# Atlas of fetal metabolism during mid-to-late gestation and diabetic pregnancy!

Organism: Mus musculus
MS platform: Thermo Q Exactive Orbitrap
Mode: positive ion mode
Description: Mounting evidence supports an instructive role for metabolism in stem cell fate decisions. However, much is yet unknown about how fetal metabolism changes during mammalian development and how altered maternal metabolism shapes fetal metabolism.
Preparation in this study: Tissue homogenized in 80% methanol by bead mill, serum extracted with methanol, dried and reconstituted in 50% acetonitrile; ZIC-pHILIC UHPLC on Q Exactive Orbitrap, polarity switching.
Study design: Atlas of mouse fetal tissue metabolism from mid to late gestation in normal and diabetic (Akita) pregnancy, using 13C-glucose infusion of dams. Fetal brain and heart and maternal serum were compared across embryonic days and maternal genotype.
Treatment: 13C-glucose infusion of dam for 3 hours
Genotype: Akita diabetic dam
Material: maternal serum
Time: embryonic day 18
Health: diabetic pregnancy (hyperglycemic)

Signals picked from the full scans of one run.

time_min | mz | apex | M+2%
12.58 | 235.0557 | 2.2e4 | -
12.58 | 475.0369 | 1.9e4 | -
12.58 | 178.0350 | 1.6e4 | -
12.58 | 235.0973 | 1.6e4 | -
12.58 | 325.1419 | 1.4e4 | -
12.58 | 174.1272 | 1.3e4 | -
12.63 | 175.1512 | 9.6e4 | -
12.63 | 175.1370 | 6.5e4 | -
12.63 | 295.0764 | 5.3e4 | -
12.63 | 179.0898 | 3.0e4 | -
12.63 | 231.0685 | 3.0e4 | -
12.63 | 180.1587 | 2.1e4 | -
12.63 | 363.0450 | 1.9e4 | -
12.63 | 192.1589 | 1.7e4 | -
12.63 | 220.0854 | 1.2e4 | -
12.69 | 175.0905 | 2.6e5 | -
12.69 | 212.1270 | 4.2e4 | -
12.69 | 201.1151 | 2.7e4 | -
12.69 | 188.1276 | 2.2e4 | -
12.74 | 253.0953 | 2.1e4 | -
12.74 | 223.0956 | 1.3e4 | -
12.74 | 191.1099 | 9.0e3 | -
12.74 | 313.0739 | 8.9e3 | -
12.80 | 219.0820 | 1.4e5 | -
12.80 | 177.1115 | 2.0e4 | -
12.80 | 199.1687 | 1.6e4 | -
12.80 | 391.0511 | 1.4e4 | -
12.85 | 175.0549 | 1.2e5 | -
12.85 | 189.1414 | 1.8e4 | -
12.85 | 280.1612 | 1.2e4 | -
12.85 | 217.1789 | 1.2e4 | -
12.85 | 363.2444 | 8.8e3 | -
12.91 | 175.1413 | 1.7e5 | -
12.91 | 175.1480 | 6.0e4 | -
12.91 | 189.1062 | 4.7e4 | -
12.91 | 212.0619 | 4.0e4 | -
12.91 | 144.1127 | 2.6e4 | -
12.91 | 400.2211 | 2.3e4 | -
12.91 | 471.0043 | 1.5e4 | -
12.91 | 259.0743 | 1.4e4 | -
12.91 | 228.1223 | 1.4e4 | -
12.91 | 233.1235 | 1.3e4 | -
12.91 | 227.2110 | 1.2e4 | -
12.91 | 385.2259 | 1.1e4 | -
12.91 | 309.0924 | 1.1e4 | -
12.91 | 432.2360 | 1.0e4 | -
12.96 | 211.1159 | 8.0e4 | -
12.96 | 190.1312 | 6.2e4 | -
12.96 | 212.1762 | 3.4e4 | -
12.96 | 233.0977 | 2.1e4 | -
12.96 | 168.1225 | 1.3e4 | -
12.96 | 194.1380 | 1.2e4 | -
12.96 | 244.1896 | 9.9e3 | -
12.96 | 354.0344 | 9.2e3 | -
12.96 | 224.1275 | 6.6e3 | -
13.02 | 189.1627 | 3.8e4 | -
13.02 | 189.1269 | 2.9e4 | -
13.02 | 331.0432 | 1.2e4 | -
13.02 | 189.1226 | 1.2e4 | -
13.02 | 186.1063 | 9.9e3 | -
13.02 | 401.2459 | 9.4e3 | -
13.08 | 176.9610 | 1.4e4 | -
13.08 | 186.1117 | 8.0e3 | -
13.08 | 184.9655 | 6.8e3 | -
13.08 | 342.1684 | 6.6e3 | -
13.13 | 189.0631 | 2.7e4 | -
13.13 | 318.9374 | 2.1e4 | -
13.13 | 146.9799 | 1.6e4 | -
13.13 | 159.0759 | 1.2e4 | -
13.13 | 215.1631 | 9.2e3 | -
13.13 | 246.9214 | 8.7e3 | -
13.13 | 157.0967 | 8.1e3 | -
13.13 | 312.9855 | 8.1e3 | -
13.19 | 175.1420 | 5.5e4 | -
13.19 | 391.9589 | 2.4e4 | -
13.19 | 313.9819 | 2.3e4 | -
13.19 | 162.0755 | 2.1e4 | -
13.19 | 210.0602 | 2.0e4 | -
13.19 | 236.9973 | 2.0e4 | -
13.19 | 158.0807 | 1.8e4 | -
13.19 | 244.9319 | 1.6e4 | -
13.19 | 143.0811 | 1.4e4 | -
13.19 | 257.1485 | 1.1e4 | -
13.19 | 324.8975 | 9.6e3 | -
13.19 | 380.8930 | 9.5e3 | -
13.19 | 302.9157 | 9.0e3 | -
13.19 | 200.1830 | 7.7e3 | -
13.19 | 81.0174 | 6.9e3 | -
13.19 | 235.1166 | 6.8e3 | -
13.19 | 395.9179 | 6.7e3 | -
13.25 | 175.1820 | 3.3e4 | -
13.25 | 158.9215 | 1.5e4 | -
13.25 | 402.8735 | 1.0e4 | -
13.25 | 161.1280 | 8.4e3 | -
13.25 | 416.0261 | 6.1e3 | -
13.36 | 144.9817 | 3.4e4 | -
13.36 | 300.9271 | 9.1e3 | -
13.36 | 212.0674 | 8.0e3 | -
13.36 | 390.9623 | 7.6e3 | -
13.36 | 434.0367 | 7.2e3 | -
